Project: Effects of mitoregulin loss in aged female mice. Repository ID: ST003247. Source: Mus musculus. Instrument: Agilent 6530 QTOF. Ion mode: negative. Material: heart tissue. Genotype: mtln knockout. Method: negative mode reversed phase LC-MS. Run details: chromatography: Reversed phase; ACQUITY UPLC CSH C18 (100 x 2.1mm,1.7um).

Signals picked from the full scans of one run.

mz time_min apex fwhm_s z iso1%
588.5 5.95 1.8e3 6 1 37
969.6 5.96 6.6e2 5 1 62
822.5 5.97 1.3e4 6 1 44
795.5 5.99 1.3e3 7 1 43
483.3 5.99 1.3e3 6 1 38
881.5 6.00 1.4e3 6 1 57
446.4 6.00 5.6e2 6 - -
824.5 6.02 5.5e3 6 1 44
745.5 6.02 4.6e3 6 1 42
769.5 6.02 1.2e3 6 1 51
821.5 6.03 8.2e2 7 - -
566.4 6.06 1.4e4 6 1 34
771.5 6.08 1.0e4 5 1 44
834.5 6.08 2.3e3 6 1 60
898.6 6.09 7.9e3 6 1 50
848.5 6.10 2.8e4 8 1 47
311.3 6.10 6.4e2 6 - -
860.5 6.10 5.5e2 6 - -
655.4 6.13 1.3e3 5 1 41
643.3 6.13 6.4e2 5 1 64
806.5 6.14 6.3e2 28 - -
1335.7 6.14 5.6e2 4 1 63
924.6 6.15 3.0e3 4 1 58
908.6 6.15 1.1e3 6 1 65
734.5 6.16 1.8e3 6 1 45
798.5 6.16 1.2e3 6 1 45
857.5 6.18 2.4e3 5 1 52
793.5 6.21 3.5e3 6 1 47
942.5 6.21 6.8e2 11 - -
736.5 6.21 5.9e2 7 - -
874.6 6.23 3.7e5 6 1 52
790.5 6.23 7.3e2 8 1 60
768.5 6.25 2.4e3 6 - -
760.5 6.27 2.7e4 5 1 38
810.5 6.28 5.0e3 6 1 49
883.5 6.28 2.0e3 6 1 47
774.5 6.29 1.9e3 7 1 39
833.5 6.29 9.4e2 6 - -
821.5 6.29 6.6e2 6 1 69
733.5 6.32 2.4e3 6 1 45
839.4 6.33 5.7e3 6 1 60
719.5 6.33 6.6e2 9 1 51
301.2 6.34 1.6e3 6 1 25
347.2 6.34 1.1e3 7 1 26
836.5 6.36 1.8e4 5 1 44
808.5 6.38 8.1e2 9 1 66
800.5 6.39 5.7e3 14 1 47
859.5 6.39 1.4e3 6 1 59
525.5 6.40 5.7e2 6 - -
769.5 6.41 2.5e3 6 1 46
786.5 6.45 2.2e5 6 1 43
850.6 6.45 4.0e4 6 1 43
824.5 6.45 8.4e3 7 1 46
900.6 6.45 2.3e3 7 1 57
1574.0 6.45 2.0e3 4 1 112
834.6 6.45 1.2e3 10 1 58
1592.1 6.45 1.0e3 4 1 93
602.5 6.46 8.9e2 6 - -
795.5 6.46 7.6e2 6 1 51
763.6 6.48 9.6e2 7 1 50
970.7 6.48 6.9e2 5 1 68
736.5 6.49 1.3e3 6 1 40
876.6 6.51 7.3e3 6 1 48
862.6 6.52 5.2e3 7 1 50
718.5 6.53 1.3e3 6 1 50
745.5 6.54 5.6e4 6 1 35
826.6 6.58 5.7e4 6 1 42
858.6 6.58 2.9e3 6 1 51
623.2 6.58 6.9e2 7 1 46
812.5 6.66 5.9e3 8 1 50
736.5 6.66 2.0e3 7 1 54
860.6 6.66 1.1e3 10 1 53
491.4 6.66 1.1e3 26 1 42
926.6 6.66 6.4e2 5 1 56
762.5 6.67 1.0e4 8 1 45
126.9 6.67 9.6e2 24 - -
773.5 6.68 3.4e3 6 - -
838.6 6.68 1.3e3 7 1 51
820.5 6.68 8.7e2 4 1 46
866.6 6.68 5.6e2 4 - -
747.6 6.71 6.4e4 5 1 37
788.5 6.71 1.6e4 5 1 45
774.5 6.71 8.5e3 5 1 42
733.5 6.71 8.9e2 6 1 52
740.5 6.72 2.2e4 5 1 35
918.5 6.72 6.8e2 14 - -
1553.1 6.73 3.0e3 6 1 102
849.6 6.73 8.3e2 8 - -
854.6 6.76 3.8e3 8 - -
850.6 6.77 1.2e6 8 1 54
1656.1 6.77 8.3e4 6 1 108
924.6 6.77 5.9e2 11 1 60
915.6 6.78 9.3e2 7 1 74
855.6 6.79 5.8e2 9 - -
853.6 6.80 2.9e4 8 - -
783.6 6.81 1.0e3 4 - -
782.6 6.84 2.9e3 4 1 46
1576.1 6.84 1.3e3 6 1 102
1682.1 6.85 3.4e3 6 1 109
954.7 6.85 2.8e3 5 1 61
1191.8 6.85 1.2e3 5 1 66
770.5 6.86 6.6e5 4 1 49
738.5 6.86 2.0e4 4 1 41
909.5 6.86 4.8e3 9 1 49
716.5 6.86 1.3e3 4 1 49
876.6 6.87 1.2e5 6 1 48
744.5 6.87 3.5e4 4 1 68
786.5 6.87 1.1e4 5 1 45
740.5 6.87 1.1e4 6 1 37
788.5 6.87 9.7e3 4 1 44
720.5 6.87 3.6e3 4 1 53
778.5 6.87 2.7e3 5 1 46
800.5 6.87 2.6e3 4 - -
950.6 6.87 2.2e3 4 1 53
932.5 6.87 9.9e2 6 1 53
659.5 6.89 6.2e3 4 1 37
812.5 6.89 5.1e3 4 1 51
750.5 6.89 3.1e3 9 1 42
804.6 6.89 1.7e3 4 1 78
806.5 6.89 1.6e3 4 1 37
124.0 6.89 1.2e3 4 - -
712.5 6.89 1.0e3 4 1 52
670.5 6.89 1.0e3 4 - -
867.5 6.89 9.9e2 6 1 65
559.5 6.89 8.9e2 5 - -
799.5 6.89 8.4e2 6 - -
866.5 6.89 6.3e2 4 - -
797.5 6.89 6.0e2 5 - -
844.5 6.90 9.9e3 4 1 46
838.5 6.90 5.1e3 4 1 50
801.6 6.90 2.6e3 6 - -
814.5 6.90 2.4e3 4 1 46
980.7 6.90 1.8e3 6 1 69
890.6 6.90 9.4e2 5 - -
958.5 6.90 7.7e2 4 - -
834.5 6.91 2.3e5 4 1 49
732.5 6.91 1.2e4 4 1 43
759.5 6.91 8.7e3 5 1 47
126.9 6.91 4.0e3 6 - -
810.6 6.91 6.0e2 6 1 54
790.5 6.92 8.8e3 4 1 46
776.5 6.93 6.9e3 7 1 43
621.3 6.93 3.8e3 4 1 49
623.3 6.93 2.2e3 4 1 36
648.3 6.93 1.0e3 3 - -
149.0 6.93 6.8e2 4 - -
585.3 6.94 5.1e5 5 1 49
159.1 6.94 6.2e2 5 - -
1632.1 6.96 7.1e2 5 1 95
1608.1 6.98 3.6e3 4 1 100
902.6 6.98 1.4e3 6 1 55
826.6 6.99 3.6e5 6 1 47
1544.0 7.00 1.6e4 5 1 95
1568.0 7.00 8.3e2 7 1 98
762.5 7.02 7.9e5 6 1 48
885.5 7.02 1.1e5 6 1 43
1526.0 7.02 2.1e4 5 1 95
821.5 7.02 7.2e3 6 1 48
1649.0 7.02 7.1e2 5 1 112
1634.1 7.03 1.5e3 6 1 101
1570.1 7.04 5.3e3 5 1 101
911.6 7.04 1.5e3 6 1 58
818.5 7.05 9.9e2 7 1 57
1660.1 7.05 5.9e2 8 1 82
852.6 7.06 1.2e5 6 1 45
721.5 7.06 2.9e3 6 1 31
720.5 7.06 2.6e3 5 - -
758.5 7.06 7.4e2 7 - -
1552.0 7.08 5.6e3 4 1 99
1511.0 7.08 8.4e2 6 1 111
1596.1 7.09 2.3e3 5 1 90
1520.1 7.09 1.3e3 6 1 96
1611.1 7.10 9.6e2 6 1 46
1642.1 7.10 5.6e2 5 1 104
788.5 7.11 4.6e5 6 1 48
1578.1 7.11 7.8e3 4 1 106
1537.1 7.11 2.8e3 5 1 92
772.5 7.11 8.3e2 6 - -
747.5 7.12 3.1e5 6 1 41
834.6 7.12 1.4e5 6 1 46
1547.1 7.12 5.7e3 6 1 46
1496.0 7.12 8.6e2 4 1 87
802.6 7.13 2.8e5 6 1 44
1592.1 7.13 2.4e3 5 1 85
1560.1 7.13 2.3e3 5 1 80
1505.1 7.13 1.1e3 6 1 84
1624.1 7.13 6.1e2 7 1 101
810.5 7.17 3.0e3 7 1 46
761.6 7.19 1.8e3 6 - -
1586.1 7.19 6.6e2 6 1 101
864.6 7.21 2.7e4 6 1 46
860.6 7.21 1.2e4 6 1 53
828.6 7.22 9.1e4 6 1 41
814.5 7.22 2.8e3 7 1 49
722.5 7.22 1.6e3 7 1 46
799.5 7.22 5.8e2 5 - -
998.7 7.23 2.1e3 6 1 58
738.5 7.24 4.1e4 6 1 38
836.6 7.26 4.6e4 6 1 42
890.6 7.26 8.9e2 8 1 54
553.5 7.29 2.0e3 6 1 36
786.5 7.29 1.6e3 8 - -
764.5 7.31 6.9e4 6 1 39
862.6 7.32 5.3e3 7 1 46
797.6 7.34 4.0e4 6 1 38
852.6 7.34 2.8e4 7 1 45
796.6 7.34 1.7e3 6 - -
887.6 7.35 2.8e3 6 1 51
810.6 7.36 1.6e4 6 1 44
791.5 7.36 3.2e3 8 - -
714.5 7.37 1.5e4 6 1 37
1512.1 7.37 2.1e3 6 1 85
1499.1 7.37 1.2e3 5 1 82
1530.1 7.37 8.5e2 6 1 97
1462.0 7.38 1.0e3 5 1 105
1554.1 7.38 9.5e2 6 1 90
1538.1 7.40 1.3e3 7 1 86
746.5 7.41 8.3e5 6 1 50
1494.0 7.41 3.2e4 4 1 97
1524.0 7.43 1.7e3 5 1 84
776.5 7.44 3.4e4 6 1 40
840.6 7.44 6.7e3 6 1 42
1488.0 7.44 6.2e2 5 1 82
1520.0 7.45 7.7e3 5 1 92
740.5 7.47 1.2e4 6 1 41
866.6 7.48 1.5e3 8 1 58
772.5 7.49 4.1e5 6 1 48
1546.1 7.49 5.3e3 5 1 99
126.9 7.50 9.1e2 19 - -
1207.8 7.50 6.8e2 5 1 52
1515.1 7.50 6.3e2 6 1 53
812.6 7.51 4.0e3 6 1 45
786.6 7.53 6.1e3 5 1 43
838.6 7.54 6.0e3 5 1 48
816.6 7.54 4.4e3 5 1 42
1175.8 7.54 3.7e3 5 1 78
761.5 7.54 3.3e3 6 - -
848.6 7.54 1.9e3 6 1 49
719.3 7.54 8.8e2 6 1 59
491.4 7.54 7.9e2 8 1 40
1606.1 7.57 1.4e3 4 1 110
709.6 7.58 9.6e2 7 1 40
764.5 7.60 1.5e4 9 1 41
818.6 7.60 9.9e2 11 - -
946.6 7.60 9.7e2 10 1 46
868.6 7.61 7.1e2 8 1 53
878.6 7.62 1.1e6 9 1 57
952.6 7.62 8.7e2 6 1 70
798.5 7.63 1.8e3 6 1 81
1609.2 7.64 1.6e3 6 1 91
1556.1 7.66 1.5e3 6 1 114
722.5 7.67 9.2e4 6 1 38
775.6 7.67 2.1e4 7 1 40
904.6 7.67 1.9e3 6 1 50
1612.1 7.68 6.2e3 5 1 103
752.5 7.69 3.1e3 6 1 50
1582.1 7.69 1.4e3 6 1 93
778.6 7.70 1.8e5 6 1 39
1512.1 7.70 8.0e2 6 1 99
748.5 7.71 1.0e5 7 1 39
1482.1 7.71 6.8e2 4 1 77
814.6 7.73 6.0e2 8 1 45
1638.2 7.75 2.7e3 6 1 103
1538.1 7.75 1.8e3 6 1 78
1508.1 7.75 6.7e2 7 1 98
774.5 7.77 2.3e4 5 - -
804.6 7.79 4.5e5 6 1 46
801.6 7.79 8.0e3 6 1 49
1564.2 7.79 6.0e3 5 1 102
872.6 7.79 8.1e2 6 1 42
698.5 7.80 2.1e4 4 1 36
751.5 7.80 2.3e3 11 - -
818.6 7.80 2.2e3 6 1 53
728.5 7.80 8.6e2 5 1 38
760.5 7.81 2.3e4 5 1 44
1614.2 7.82 4.3e3 4 1 98
1664.2 7.85 4.6e3 5 1 107
854.6 7.86 4.4e5 6 1 50
1550.1 7.86 2.4e3 6 1 98
1641.2 7.86 7.1e2 5 - -
1690.2 7.87 8.3e2 6 1 90
1600.1 7.88 2.1e4 6 1 103
443.2 7.88 1.8e3 9 1 36
880.6 7.90 4.1e4 9 1 46
1624.1 7.90 6.3e2 10 1 108
1328.0 7.90 5.6e2 6 1 93
790.5 7.92 1.4e6 7 1 52
1582.1 7.92 8.3e4 5 1 102
1626.1 7.92 3.7e3 6 1 97
582.5 7.93 6.1e3 8 1 39
725.5 7.94 1.2e3 18 - -
816.6 7.95 3.8e3 6 1 54
775.5 7.96 1.1e4 6 1 44
1576.1 7.98 4.7e3 5 1 97
690.5 7.99 1.1e3 10 1 40
862.6 8.00 8.7e3 6 1 50
748.5 8.00 7.3e3 7 1 47
830.6 8.01 2.3e5 6 1 45
1616.2 8.01 1.4e3 5 1 97
838.6 8.01 6.2e2 7 1 46
898.6 8.01 6.0e2 6 1 55
716.5 8.05 1.1e4 6 1 39
892.6 8.06 1.8e4 6 1 49
608.5 8.06 3.9e3 6 1 37
585.3 8.06 1.1e3 14 1 56
736.5 8.08 1.5e3 7 1 43
1552.1 8.08 1.4e3 6 1 91
801.6 8.11 1.3e3 6 - -
1558.1 8.11 1.1e3 6 1 84
766.5 8.12 5.3e5 6 1 46
1534.1 8.12 9.7e3 5 1 95
762.5 8.12 3.2e3 12 1 43
691.3 8.13 9.0e3 8 1 54
1560.1 8.13 1.6e3 6 1 86
834.5 8.13 1.3e3 9 1 47
864.6 8.14 2.2e3 9 1 53
792.6 8.15 3.8e4 6 1 39
1602.1 8.16 6.1e2 6 1 85
906.6 8.18 1.6e3 7 1 58
581.5 8.19 8.6e4 6 1 33
880.6 8.20 3.4e4 6 1 44
788.6 8.20 1.0e4 7 1 54
571.5 8.21 6.4e3 4 1 35
818.6 8.21 4.1e3 9 1 48
649.5 8.21 2.0e3 4 1 42
1303.1 8.21 1.2e3 4 1 81
663.4 8.22 1.1e5 5 1 31
598.5 8.22 2.2e4 4 1 33
573.5 8.22 2.3e3 4 1 44
689.5 8.22 1.4e3 5 - -
1279.1 8.22 9.1e2 4 1 77
856.6 8.24 1.5e4 7 1 45
126.9 8.24 6.7e3 6 - -
1311.1 8.24 3.9e3 4 1 85
584.5 8.24 2.8e3 8 1 34
601.5 8.24 9.5e2 4 - -
666.4 8.25 3.3e3 5 1 35
815.6 8.25 2.4e3 9 1 48
742.5 8.26 5.6e4 6 1 39
764.6 8.26 2.6e3 9 1 44
838.6 8.26 1.4e3 8 1 54
1610.1 8.26 7.7e2 7 1 87
1586.1 8.26 6.3e2 6 1 86
1542.1 8.26 6.0e2 6 1 106
1518.1 8.27 2.9e3 5 1 89
902.5 8.27 8.3e2 6 1 52
1566.1 8.27 5.7e2 7 1 79
774.5 8.28 7.1e5 6 1 49
1550.1 8.28 1.5e4 4 1 104
842.5 8.28 1.3e3 9 1 55
1235.8 8.28 5.8e2 7 1 82
750.5 8.30 6.1e3 6 1 45
1580.1 8.30 9.4e2 6 1 113
804.6 8.31 2.0e4 6 1 44
800.6 8.31 8.1e3 6 1 49
868.6 8.31 3.9e3 6 1 55
781.6 8.31 8.6e2 11 1 31
894.6 8.33 8.1e2 7 1 58
596.5 8.37 1.5e3 6 1 44
678.4 8.37 8.6e2 6 1 37
840.6 8.39 9.5e2 7 1 54
628.6 8.39 8.3e2 6 1 49
814.6 8.39 8.2e2 12 - -
710.5 8.39 7.7e2 7 1 46
674.5 8.41 8.8e2 7 1 49
844.6 8.44 2.1e3 8 1 50
792.6 8.45 6.6e4 6 1 40
768.6 8.47 6.4e3 6 1 43
827.6 8.47 7.2e2 17 - -
882.6 8.48 6.9e3 7 1 48
700.5 8.50 8.9e3 6 1 38
906.6 8.50 4.1e3 6 1 55
622.5 8.50 9.3e2 6 1 52
750.5 8.53 9.0e4 6 1 40
780.6 8.54 4.9e3 6 1 45
1509.2 8.54 6.7e2 4 1 87
803.6 8.56 9.4e4 6 1 43
301.2 8.56 6.3e4 7 1 20
776.6 8.56 4.7e4 6 1 40
347.2 8.56 1.8e4 7 1 23
806.6 8.57 4.1e4 6 1 39
766.5 8.60 2.2e3 30 - -
894.6 8.62 7.2e2 7 1 49
790.5 8.63 9.6e3 33 1 47
900.6 8.64 1.0e3 10 1 49
832.6 8.66 2.2e5 8 1 45
855.7 8.66 1.4e4 7 1 47
753.6 8.66 1.7e3 8 1 26
1620.2 8.66 1.5e3 7 1 104
726.5 8.67 3.1e4 6 1 38
756.6 8.67 8.1e2 6 1 44
829.6 8.69 1.7e4 7 1 47
779.6 8.69 1.7e3 9 - -
595.5 8.69 6.6e2 6 - -
788.6 8.70 5.8e3 7 1 46
1005.6 8.71 5.6e2 5 1 59
794.6 8.72 7.8e3 7 1 44
818.6 8.73 4.0e3 6 1 47
858.6 8.78 7.4e3 8 1 48
1185.7 8.78 5.8e2 9 1 79
